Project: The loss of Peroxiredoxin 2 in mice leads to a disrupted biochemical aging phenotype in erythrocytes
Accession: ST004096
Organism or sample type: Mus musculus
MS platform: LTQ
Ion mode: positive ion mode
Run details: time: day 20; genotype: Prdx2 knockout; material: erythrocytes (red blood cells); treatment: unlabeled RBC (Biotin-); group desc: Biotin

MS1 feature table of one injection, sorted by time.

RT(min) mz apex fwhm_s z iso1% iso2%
0.69 472.0 6.7e4 2 - - -
0.69 206.1 4.9e4 4 - - -
0.69 334.8 3.1e4 3 - - -
0.69 412.1 2.5e4 2 - - -
0.69 370.9 2.4e4 3 - - -
0.69 337.1 1.2e4 3 - - -
0.70 248.1 3.7e4 2 - - -
0.70 200.3 2.4e4 4 - - -
0.70 235.2 1.4e4 2 - - -
0.71 300.0 1.7e4 2 - - -
0.71 325.3 1.5e4 26 - - -
0.71 345.9 2.4e4 2 - - -
0.71 278.1 1.8e4 3 - - -
0.71 345.1 1.1e4 3 - - -
0.72 159.1 5.0e4 3 - - -
0.72 233.1 1.4e4 5 - - -
0.72 299.1 1.3e4 12 - - -
0.72 447.1 1.1e4 3 - - -
0.74 394.4 6.6e4 11 - - -
0.74 138.1 6.1e4 2 - - -
0.74 454.2 1.1e4 4 - - -
0.75 203.1 4.3e4 2 - - -
0.75 323.1 3.7e4 3 - - -
0.75 272.1 3.4e4 2 - - -
0.75 455.0 2.9e4 3 1 12 7
0.75 191.1 1.2e4 4 - - -
0.75 310.1 7.0e4 5 1 13 8
0.76 509.8 2.5e4 3 1 28 -
0.76 379.3 1.2e4 4 1 34 -
0.76 303.0 1.2e4 3 - - -
0.77 244.1 3.1e4 2 - - -
0.77 427.1 1.4e4 3 - - -
0.77 260.6 1.1e4 4 - - -
0.78 369.3 4.9e4 7 1 37 -
0.78 344.9 3.4e4 2 - - -
0.78 190.2 1.7e4 2 - - -
0.78 263.1 1.7e4 3 - - -
0.79 214.1 1.2e4 13 - - -
0.79 144.2 6.9e4 2 - - -
0.79 268.1 4.3e4 3 - - -
